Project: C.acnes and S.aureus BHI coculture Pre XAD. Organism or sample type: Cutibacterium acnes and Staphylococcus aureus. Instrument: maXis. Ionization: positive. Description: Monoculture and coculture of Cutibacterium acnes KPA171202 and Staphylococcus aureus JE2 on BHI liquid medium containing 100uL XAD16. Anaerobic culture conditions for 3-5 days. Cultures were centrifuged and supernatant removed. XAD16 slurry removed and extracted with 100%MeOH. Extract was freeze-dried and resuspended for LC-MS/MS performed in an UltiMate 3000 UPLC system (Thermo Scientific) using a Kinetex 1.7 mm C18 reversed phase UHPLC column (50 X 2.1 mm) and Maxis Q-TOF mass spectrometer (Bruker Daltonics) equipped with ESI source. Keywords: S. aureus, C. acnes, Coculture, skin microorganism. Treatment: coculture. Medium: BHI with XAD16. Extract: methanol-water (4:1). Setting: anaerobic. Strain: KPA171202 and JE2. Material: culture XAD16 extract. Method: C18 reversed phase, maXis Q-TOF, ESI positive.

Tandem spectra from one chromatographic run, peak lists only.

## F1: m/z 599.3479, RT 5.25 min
473.275 100
230.113 28
376.222 26
474.279 25
296.197 20
197.129 17
245.129 16
331.160 15
217.134 13
342.181 11

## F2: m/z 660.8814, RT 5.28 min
344.181 100
227.103 43
296.197 34
583.324 30
197.129 22
199.108 19
345.185 15
395.265 15
455.264 15
229.119 12

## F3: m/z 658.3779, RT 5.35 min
245.114 100
583.322 28
342.181 18
455.265 15
246.117 12
229.154 12
584.324 11
655.389 10
211.144 7
472.290 7

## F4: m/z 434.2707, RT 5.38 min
296.197 100
395.265 98
197.128 73
169.133 33
393.249 23
396.269 22
120.081 21
367.269 20
297.199 18
217.133 13

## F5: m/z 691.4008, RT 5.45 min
344.182 100
583.323 89
227.102 57
342.181 35
584.326 34
455.264 34
199.107 33
345.184 24
211.144 22
472.292 18

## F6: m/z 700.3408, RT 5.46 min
229.154 100
440.250 32
212.103 21
534.219 20
314.135 17
243.098 16
230.158 14
441.253 7
647.302 7
343.197 6

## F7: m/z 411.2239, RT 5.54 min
169.133 100
215.139 74
197.128 64
367.233 36
213.089 33
195.076 33
338.134 31
167.081 26
310.212 21
216.138 15

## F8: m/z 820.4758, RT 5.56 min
473.275 100
474.278 30
437.203 26
820.479 23
215.140 23
211.144 21
183.149 20
550.286 19
385.243 16
607.306 16

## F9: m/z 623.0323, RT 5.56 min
623.031 100
540.006 98
477.988 35
558.015 32
393.971 20
475.992 19
455.988 19
413.975 13
415.972 13
541.008 11

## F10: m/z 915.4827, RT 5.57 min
245.113 100
383.229 67
473.276 57
274.093 40
204.086 34
583.322 31
627.346 19
292.104 19
827.429 16
474.279 16

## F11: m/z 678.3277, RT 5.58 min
229.154 100
534.219 28
199.071 24
440.249 21
212.103 19
230.157 14
647.302 11
270.109 10
516.210 9
167.082 9

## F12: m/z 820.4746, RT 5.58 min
473.275 100
211.144 29
474.278 25
820.476 20
360.191 19
183.150 16
764.437 14
763.935 13
495.252 9
342.181 8

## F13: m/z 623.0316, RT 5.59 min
623.031 100
540.006 96
477.989 39
558.014 32
393.970 23
475.993 23
455.988 18
415.971 16
413.977 14
541.008 12

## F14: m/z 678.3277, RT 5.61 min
229.155 100
534.218 22
199.071 22
440.251 19
212.103 19
230.158 13
647.304 13
244.128 9
314.148 9
270.110 9

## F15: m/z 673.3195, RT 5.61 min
244.129 100
267.134 27
245.131 16
147.076 15
473.276 14
227.102 7
268.139 5
226.119 5
229.157 4

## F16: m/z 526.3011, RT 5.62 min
229.153 100
215.140 65
395.224 46
245.116 41
312.168 34
413.220 33
227.155 33
171.091 28
230.156 20
284.178 19

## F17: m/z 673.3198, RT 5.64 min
244.129 100
267.134 22
147.077 16
473.278 15
245.131 14
227.103 6
217.135 6
229.156 5
376.223 5
474.275 4

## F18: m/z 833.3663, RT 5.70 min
260.124 100
411.187 35
340.151 27
383.193 16
360.192 11
261.127 10
136.075 9
229.155 9
185.091 7
326.207 7

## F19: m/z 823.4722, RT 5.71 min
360.191 100
361.194 22
263.138 13
254.150 6
226.154 6
459.259 6
229.154 5
638.349 5
362.195 4
230.113 4

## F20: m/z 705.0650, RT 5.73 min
245.114 100
702.379 55
244.129 40
703.380 32
226.156 31
583.323 27
254.149 23
246.116 21
342.180 15
638.346 12

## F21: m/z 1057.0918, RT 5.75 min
245.113 100
583.324 34
827.429 26
828.434 17
246.115 15
584.328 14
373.171 13
455.263 8
829.446 7
472.299 5

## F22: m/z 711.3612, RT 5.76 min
428.214 100
331.162 27
429.216 24
323.171 23
673.340 21
698.386 17
599.319 13
212.139 12
617.329 10
674.340 9

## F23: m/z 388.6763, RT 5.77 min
203.102 100
197.128 88
136.076 71
340.150 51
225.124 40
137.078 11
185.093 10
198.132 8
341.151 8
204.105 8

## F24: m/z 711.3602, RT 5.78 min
428.213 100
331.161 24
429.217 22
673.337 20
323.171 18
698.383 15
599.318 11
391.233 9
212.139 9
617.329 9

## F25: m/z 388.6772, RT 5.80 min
203.103 100
197.128 85
136.076 71
340.150 55
225.122 45
185.091 14
229.096 13
198.133 11
341.154 10
204.106 9

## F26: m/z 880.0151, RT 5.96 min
473.276 100
474.277 31
244.130 10
342.182 7
376.221 6
475.282 6
572.344 6
638.348 6
254.149 5
226.154 4

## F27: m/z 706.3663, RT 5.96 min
230.114 100
411.222 33
365.216 20
337.226 19
383.228 17
609.343 13
245.118 13
213.087 11
229.153 11
594.322 11

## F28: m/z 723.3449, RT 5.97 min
229.154 100
440.250 34
212.102 24
534.220 21
289.103 17
360.141 13
230.156 12
146.081 9
535.222 7
441.249 6

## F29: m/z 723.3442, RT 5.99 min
229.155 100
440.249 28
212.103 21
289.104 16
534.221 14
360.141 14
230.157 13
720.352 9
441.255 9
343.194 7

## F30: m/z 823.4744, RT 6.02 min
360.192 100
361.196 18
263.139 13
254.152 5
226.155 5
459.264 4
638.351 4
229.153 4

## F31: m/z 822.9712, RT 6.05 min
360.193 100
361.195 22
263.139 15
254.150 11
638.352 5
226.156 4
205.130 4
362.193 4

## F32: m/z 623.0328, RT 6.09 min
540.006 100
623.031 96
477.989 40
558.016 38
393.970 24
475.992 23
455.987 19
413.976 16
541.009 13
331.954 12

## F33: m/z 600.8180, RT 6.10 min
383.229 100
229.155 80
247.120 41
275.114 36
245.133 33
183.148 32
286.176 31
211.144 31
384.231 27
217.133 27

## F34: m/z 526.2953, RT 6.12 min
245.113 100
342.181 48
197.164 39
455.263 27
225.159 20
427.268 16
246.115 14
120.080 12
217.131 11
343.182 10

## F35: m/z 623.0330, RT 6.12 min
623.030 100
540.005 96
477.988 35
558.017 30
475.993 21
393.970 19
455.986 17
415.971 14
413.976 13
541.009 13

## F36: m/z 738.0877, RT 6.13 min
344.181 100
226.155 56
583.322 47
227.104 43
254.148 25
455.263 22
342.180 20
345.184 19
199.108 18
584.321 18

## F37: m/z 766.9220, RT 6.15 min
508.276 100
344.181 97
409.208 82
583.322 71
607.344 34
381.211 33
227.103 26
584.325 25
480.281 25
509.279 24

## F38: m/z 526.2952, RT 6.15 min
245.114 100
342.181 35
455.265 28
197.165 28
225.159 15
472.290 12
427.270 12
120.081 11
246.117 11
343.182 10

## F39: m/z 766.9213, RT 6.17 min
344.181 100
409.208 93
508.276 88
583.323 73
381.215 37
509.277 34
227.103 31
607.341 27
410.211 25
480.281 23

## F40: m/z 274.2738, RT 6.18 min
274.273 100
256.263 24
106.088 9
184.075 8
257.268 4
230.245 3
156.087 3
184.108 2
231.125 2
102.093 2

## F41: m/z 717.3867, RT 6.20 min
245.113 100
583.324 39
508.276 38
409.209 38
381.214 16
169.134 15
584.325 14
509.279 12
607.348 11
455.264 11

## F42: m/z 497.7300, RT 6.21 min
116.072 100
359.116 61
233.129 60
136.075 59
120.081 37
244.094 29
261.126 28
461.164 26
216.095 23
229.153 22

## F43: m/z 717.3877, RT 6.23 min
245.113 100
409.207 46
508.276 43
583.324 41
381.214 20
169.133 16
310.139 15
455.265 14
584.325 14
480.281 12

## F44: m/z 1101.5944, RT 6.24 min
1101.592 100
473.277 18
344.182 13
583.325 7
474.280 6
227.101 5
926.489 5
638.356 5
345.185 4
229.156 4

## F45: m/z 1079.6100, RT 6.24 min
473.276 100
474.280 25
508.278 13
607.341 8
409.209 7
475.278 6
509.278 4
381.213 4

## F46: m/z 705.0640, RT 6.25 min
245.113 100
583.322 27
226.156 23
254.149 20
342.181 13
455.266 12
246.116 11
229.152 8
244.129 8
584.326 7

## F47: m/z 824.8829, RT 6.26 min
229.155 100
491.177 63
440.249 48
562.215 38
212.103 24
534.218 23
473.164 20
492.181 15
647.305 15
288.118 13

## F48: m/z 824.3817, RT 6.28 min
229.154 100
491.178 47
440.250 44
562.215 30
212.103 21
534.219 20
492.185 16
473.169 14
441.251 13
647.300 12

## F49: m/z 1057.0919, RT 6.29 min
245.113 100
827.423 32
583.323 29
584.326 15
828.428 14
373.174 12
246.117 10
1032.602 7
455.261 6
355.167 5

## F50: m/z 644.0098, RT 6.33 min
195.076 100
167.081 91
133.085 26
196.078 19
168.085 16
229.157 16
382.174 13
230.114 12
262.100 12
183.145 11

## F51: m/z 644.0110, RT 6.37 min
195.077 100
167.082 52
262.103 39
641.224 32
353.159 23
381.157 22
133.086 20
644.012 19
496.183 19
196.080 13

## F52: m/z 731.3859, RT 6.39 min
245.113 100
229.155 39
437.199 34
583.317 32
406.197 21
409.206 18
536.275 16
227.106 15
438.206 14
440.249 13

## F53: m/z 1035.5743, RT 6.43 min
245.113 100
827.427 33
583.324 26
828.435 15
638.347 13
848.454 11
246.116 10
373.173 10
584.331 9
1032.604 8

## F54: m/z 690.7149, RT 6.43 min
245.113 100
229.154 44
583.322 24
227.065 22
406.192 18
133.087 14
638.351 13
342.182 13
177.114 11
440.249 10

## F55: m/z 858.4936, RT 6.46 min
473.275 100
474.278 29
638.349 7
376.221 6
572.340 6
475.278 5
409.245 5
342.180 5
537.305 4

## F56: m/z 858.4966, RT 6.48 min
473.276 100
474.280 36
638.341 10
572.339 5
342.177 5
537.304 5
344.182 5
639.351 4

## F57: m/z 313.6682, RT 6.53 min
273.135 100
206.058 24
274.135 19
178.063 10
116.072 9
301.131 8
205.075 7
217.074 6
275.142 5
255.118 4

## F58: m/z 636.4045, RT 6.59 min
133.085 100
177.111 53
131.090 27
221.139 25
191.131 23
229.154 21
131.107 14
187.115 13
173.120 13
175.106 13

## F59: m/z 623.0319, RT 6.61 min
540.005 100
623.032 83
477.990 42
558.016 31
393.971 25
475.992 25
455.987 19
413.976 15
415.974 13
541.007 12

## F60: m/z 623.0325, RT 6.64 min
540.006 100
623.031 91
477.989 40
558.016 33
475.995 27
455.988 22
393.971 21
413.977 16
415.973 13
331.951 12

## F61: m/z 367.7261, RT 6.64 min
154.123 100
295.202 61
182.117 50
267.206 34
244.130 34
147.075 18
155.125 16
296.205 12
227.103 10
183.119 9

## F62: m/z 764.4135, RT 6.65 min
176.039 100
247.075 74
133.086 62
490.156 61
264.103 48
201.122 47
219.079 38
229.154 38
244.091 36
177.111 33

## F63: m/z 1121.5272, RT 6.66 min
1121.524 100
1104.502 7
1105.504 6
583.330 6
594.319 5
1007.481 4
616.312 4
365.220 4
344.182 4
245.111 4

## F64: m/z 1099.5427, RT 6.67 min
594.324 100
365.218 91
337.224 42
595.327 34
366.220 28
230.115 24
252.133 12
440.256 11
245.116 10
506.227 9

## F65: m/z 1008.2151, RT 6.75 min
490.163 100
603.245 47
247.076 31
575.247 24
472.147 24
264.102 24
375.135 22
491.165 21
604.242 20
274.091 19

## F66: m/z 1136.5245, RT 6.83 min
923.414 100
1136.523 96
397.208 45
924.411 45
825.437 44
284.123 31
496.277 28
709.384 27
826.446 27
1038.540 24

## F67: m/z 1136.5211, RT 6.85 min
1136.522 100
923.414 87
825.440 60
397.208 45
924.407 44
284.125 38
496.277 35
610.314 31
709.391 29
625.318 28

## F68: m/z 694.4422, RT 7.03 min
133.087 100
177.112 86
191.128 37
147.101 29
178.118 23
146.095 22
129.091 18
132.103 17
175.113 15
202.117 14

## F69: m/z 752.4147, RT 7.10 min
133.086 100
474.164 93
231.079 80
177.114 55
201.123 52
248.105 52
244.092 51
176.039 43
229.119 42
587.247 40

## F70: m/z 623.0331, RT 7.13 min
623.032 100
540.005 94
477.988 42
558.015 36
475.993 22
393.970 20
455.987 19
415.973 14
413.977 12
541.007 11

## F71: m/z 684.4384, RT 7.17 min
177.112 100
133.086 97
147.103 45
191.128 28
101.062 25
129.090 19
153.103 18
178.112 14
131.088 14
221.139 13

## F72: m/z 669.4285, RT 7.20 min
133.085 100
177.112 57
191.126 24
147.101 23
235.155 22
473.279 19
129.089 16
229.154 14
221.137 13
173.098 12

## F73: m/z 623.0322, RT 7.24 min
623.032 100
540.006 84
477.990 37
558.016 30
393.971 18
475.994 17
455.989 15
415.972 12
541.009 11
413.977 11

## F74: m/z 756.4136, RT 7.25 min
133.086 100
177.112 86
490.158 79
176.039 69
244.094 67
231.083 54
201.123 53
284.161 51
191.128 48
229.117 47

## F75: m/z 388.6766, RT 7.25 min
203.102 100
197.128 70
136.076 58
225.124 20
159.079 17
198.130 12
340.151 10
383.191 9
187.071 9
294.140 7

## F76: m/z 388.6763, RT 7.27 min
203.102 100
197.128 92
136.075 60
204.106 26
159.076 23
225.124 17
340.151 12
198.135 10
193.097 8
244.133 8

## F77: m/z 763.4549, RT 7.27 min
330.148 100
133.085 85
302.154 66
177.111 52
443.229 37
191.128 31
129.099 26
305.183 19
242.147 17
173.116 16

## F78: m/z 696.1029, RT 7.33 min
133.087 100
177.112 89
147.101 45
191.128 44
205.142 31
129.092 20
131.090 15
161.118 15
173.096 15
175.115 14

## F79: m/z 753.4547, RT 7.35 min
473.276 100
474.279 31
281.187 14
182.118 14
376.225 13
154.123 11
201.123 9
286.136 9
244.094 9
253.190 9

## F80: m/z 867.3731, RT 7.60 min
453.168 100
454.173 19
437.196 18
455.168 11
438.202 5

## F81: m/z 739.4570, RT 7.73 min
247.074 100
360.157 56
332.163 51
176.038 26
129.102 15
459.225 14
219.082 13
248.077 12
361.162 12
218.151 12

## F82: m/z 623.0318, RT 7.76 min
623.031 100
540.006 100
477.989 37
558.016 34
393.971 21
475.993 19
455.989 14
413.979 13
415.972 12
541.007 11

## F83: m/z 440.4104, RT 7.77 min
340.319 100
283.262 96
440.405 67
102.092 37
341.325 30
284.266 29
263.081 16
300.289 15
280.144 13
188.140 10

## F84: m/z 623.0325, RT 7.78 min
540.007 100
623.032 93
477.990 37
558.017 31
475.992 24
393.972 21
455.988 19
331.955 14
413.978 13
541.008 12

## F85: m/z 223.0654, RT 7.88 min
207.092 100
209.016 85
191.003 80
207.033 64
132.044 48
197.069 46
133.963 45
162.137 44

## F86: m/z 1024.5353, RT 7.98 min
295.164 100
539.288 86
392.218 67
245.114 54
652.368 52
540.284 48
583.327 47
511.291 43
373.173 29
653.374 24

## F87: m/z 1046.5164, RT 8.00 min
1046.517 100
245.111 7
344.182 7
274.096 6
583.318 6
323.166 5
373.170 5
121.032 4
129.104 4
199.093 4

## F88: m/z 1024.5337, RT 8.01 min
539.286 100
245.113 72
295.166 67
392.217 62
652.368 62
511.294 46
583.324 41
540.292 38
455.268 37
653.376 34

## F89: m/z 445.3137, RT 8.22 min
445.313 100
358.192 3
133.108 3
282.182 3
169.085 3
98.099 3
100.117 3
309.066 3
323.215 3
151.055 3

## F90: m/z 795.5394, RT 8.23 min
795.536 100
203.102 58
574.213 50
459.191 33
556.202 22
711.295 20
411.187 18
290.147 14
388.151 13
575.212 12

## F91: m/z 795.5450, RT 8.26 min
795.534 100
459.185 68
203.103 44
574.201 21
362.128 19
556.199 18
711.291 18
528.213 17
433.174 16
460.202 16

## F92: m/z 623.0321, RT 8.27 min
540.006 100
623.031 91
477.989 43
558.016 36
393.970 23
455.986 22
475.994 21
413.976 13
541.010 12
331.955 11

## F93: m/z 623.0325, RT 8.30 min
540.006 100
623.031 86
477.989 33
558.016 33
393.971 26
455.986 20
475.992 18
415.970 16
541.010 13
413.976 13

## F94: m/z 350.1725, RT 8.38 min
136.052 100
124.113 33
138.048 26
123.113 14
162.073 8
306.137 7
298.099 7
177.126 6
259.146 6
137.061 5

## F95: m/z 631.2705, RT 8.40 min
229.097 100
258.111 21
230.100 18
211.088 9
201.125 8
365.134 8
147.075 8
184.077 8
259.111 8
328.161 7

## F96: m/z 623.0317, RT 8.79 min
540.006 100
623.032 93
477.989 39
558.018 34
393.971 26
475.992 25
455.988 22
413.977 16
415.973 16
331.954 13

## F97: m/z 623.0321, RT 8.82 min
540.006 100
623.031 85
477.989 38
558.016 34
393.970 21
475.993 20
455.986 18
413.978 13
331.953 13
415.972 12

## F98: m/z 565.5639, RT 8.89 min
310.309 100
282.278 74
281.294 29
299.304 18
311.309 15
327.348 13
309.323 9
283.284 7
332.121 6
112.081 5

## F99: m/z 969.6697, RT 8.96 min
969.666 100
326.204 6
229.156 6
379.156 5
215.139 5
653.210 5
193.124 5
441.179 4
484.275 4

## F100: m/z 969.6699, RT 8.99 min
969.671 100
229.153 11
417.124 6
546.237 5
424.247 5
112.075 5
195.080 5
312.090 5
443.263 5
423.188 4
